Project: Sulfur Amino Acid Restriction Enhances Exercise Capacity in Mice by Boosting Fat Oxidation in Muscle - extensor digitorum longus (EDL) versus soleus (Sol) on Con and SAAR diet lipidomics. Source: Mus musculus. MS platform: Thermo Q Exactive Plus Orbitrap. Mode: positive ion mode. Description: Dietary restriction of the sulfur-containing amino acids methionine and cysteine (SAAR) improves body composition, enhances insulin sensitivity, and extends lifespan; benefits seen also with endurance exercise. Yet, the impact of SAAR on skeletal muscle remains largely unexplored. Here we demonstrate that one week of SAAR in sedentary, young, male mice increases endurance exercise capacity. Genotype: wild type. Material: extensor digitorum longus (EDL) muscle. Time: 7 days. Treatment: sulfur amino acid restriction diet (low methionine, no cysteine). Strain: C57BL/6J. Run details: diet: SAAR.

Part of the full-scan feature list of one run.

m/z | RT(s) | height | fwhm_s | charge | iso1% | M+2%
762.672 | 607 | 1.2e5 | 18 | - | - | -
799.666 | 607 | 1.0e5 | 14 | - | - | -
805.602 | 607 | 9.8e4 | 10 | - | - | -
355.299 | 607 | 9.5e4 | 15 | - | - | -
401.352 | 607 | 9.2e4 | 6 | - | - | -
701.405 | 607 | 9.2e4 | 11 | - | - | -
394.352 | 607 | 7.9e4 | 8 | - | - | -
888.775 | 608 | 1.5e5 | 17 | 1 | 52 | -
316.321 | 608 | 1.4e5 | 190 | - | - | -
828.718 | 608 | 9.6e4 | 17 | - | - | -
701.828 | 608 | 8.5e4 | 8 | - | - | -
838.702 | 608 | 8.4e4 | 13 | 1 | 68 | -
805.721 | 608 | 3.5e4 | 22 | - | - | -
834.729 | 610 | 2.9e5 | 15 | 1 | 62 | 17
404.294 | 610 | 1.1e5 | 7 | - | - | -
709.602 | 610 | 1.1e5 | 15 | 1 | 63 | -
500.379 | 610 | 3.9e4 | 17 | - | - | -
483.376 | 611 | 2.1e5 | 10 | 2 | 79 | -
875.762 | 611 | 1.7e5 | 21 | 1 | 35 | -
402.321 | 611 | 1.1e5 | 11 | - | - | -
385.294 | 611 | 1.1e5 | 10 | - | - | -
308.294 | 611 | 9.7e4 | 8 | - | - | -
572.436 | 611 | 6.1e4 | 107 | - | - | -
407.276 | 611 | 5.6e4 | 8 | - | - | -
771.765 | 611 | 4.3e4 | 21 | - | - | -
393.372 | 613 | 8.5e4 | 8 | - | - | -
436.232 | 613 | 6.8e4 | 195 | - | - | -
763.674 | 613 | 5.2e4 | 8 | - | - | -
524.452 | 614 | 3.3e5 | 10 | 1 | 34 | -
442.425 | 614 | 2.8e5 | 10 | 1 | 30 | -
388.378 | 614 | 1.7e5 | 11 | - | - | -
461.363 | 614 | 1.2e5 | 11 | - | - | -
870.547 | 614 | 7.4e4 | 10 | - | - | -
844.730 | 614 | 5.7e4 | 30 | - | - | -
361.330 | 614 | 4.9e4 | 11 | - | - | -
767.606 | 614 | 4.9e4 | 15 | - | - | -
533.279 | 614 | 4.7e4 | 8 | - | - | -
278.183 | 614 | 4.5e4 | 13 | - | - | -
681.995 | 614 | 3.7e4 | 6 | - | - | -
447.305 | 614 | 3.4e4 | 6 | - | - | -
880.191 | 615 | 8.6e4 | 10 | - | - | -
429.088 | 615 | 5.6e4 | 7 | - | - | -
644.493 | 615 | 4.8e4 | 10 | - | - | -
263.164 | 615 | 4.6e4 | 18 | - | - | -
689.982 | 615 | 4.2e4 | 27 | - | - | -
335.294 | 615 | 4.1e4 | 23 | - | - | -
687.604 | 615 | 3.9e4 | 36 | - | - | -
679.635 | 617 | 3.0e5 | 11 | 1 | 45 | -
412.414 | 617 | 9.6e4 | 9 | - | - | -
332.294 | 617 | 5.6e4 | 7 | - | - | -
295.226 | 617 | 5.4e4 | 80 | - | - | -
628.499 | 617 | 5.0e4 | 130 | - | - | -
345.299 | 617 | 4.4e4 | 7 | - | - | -
539.883 | 617 | 4.2e4 | 10 | - | - | -
252.167 | 617 | 4.0e4 | 27 | - | - | -
744.582 | 617 | 3.9e4 | 40 | - | - | -
459.265 | 618 | 1.5e5 | 9 | 1 | 29 | -
447.380 | 618 | 5.2e4 | 7 | - | - | -
417.370 | 618 | 5.2e4 | 6 | - | - | -
270.279 | 618 | 5.2e4 | 9 | - | - | -
766.738 | 618 | 5.0e4 | 14 | - | - | -
303.231 | 618 | 4.8e4 | 21 | - | - | -
350.305 | 618 | 3.9e4 | 17 | - | - | -
766.530 | 618 | 3.8e4 | 10 | - | - | -
412.188 | 618 | 3.6e4 | 11 | - | - | -
641.302 | 618 | 3.1e4 | 7 | - | - | -
307.263 | 618 | 3.1e4 | 26 | - | - | -
400.320 | 618 | 3.0e4 | 6 | - | - | -
269.226 | 618 | 2.6e4 | 10 | - | - | -
715.597 | 620 | 1.9e5 | 11 | 1 | 58 | -
275.236 | 620 | 1.0e5 | 24 | - | - | -
328.320 | 620 | 1.0e5 | 10 | - | - | -
701.019 | 620 | 9.2e4 | 8 | - | - | -
371.162 | 620 | 4.2e4 | 18 | - | - | -
392.227 | 620 | 4.2e4 | 17 | - | - | -
374.253 | 620 | 4.1e4 | 33 | - | - | -
557.445 | 620 | 4.0e4 | 14 | - | - | -
339.141 | 620 | 3.5e4 | 27 | - | - | -
736.542 | 620 | 3.4e4 | 17 | - | - | -
659.982 | 620 | 3.4e4 | 14 | - | - | -
376.232 | 620 | 3.3e4 | 14 | - | - | -
363.325 | 620 | 3.2e4 | 7 | - | - | -
571.930 | 620 | 2.7e4 | 14 | - | - | -
721.584 | 621 | 1.7e5 | 14 | 1 | 45 | -
364.214 | 621 | 1.6e5 | 9 | - | - | -
267.195 | 621 | 5.9e4 | 104 | - | - | -
552.535 | 621 | 5.8e4 | 11 | - | - | -
558.327 | 621 | 4.6e4 | 13 | - | - | -
416.300 | 621 | 3.7e4 | 23 | - | - | -
798.707 | 623 | 2.1e5 | 10 | 1 | 64 | -
465.430 | 623 | 8.1e4 | 14 | - | - | -
737.579 | 623 | 6.5e4 | 10 | 1 | 66 | -
375.325 | 623 | 4.7e4 | 79 | - | - | -
538.519 | 623 | 3.8e4 | 9 | - | - | -
698.648 | 623 | 3.3e4 | 9 | - | - | -
772.692 | 624 | 2.8e5 | 13 | 1 | 61 | -
480.425 | 624 | 2.1e5 | 11 | 1 | 29 | -
744.661 | 624 | 1.1e5 | 14 | 1 | 52 | -
695.666 | 624 | 8.1e4 | 14 | - | - | -
482.456 | 624 | 6.2e4 | 11 | - | - | -
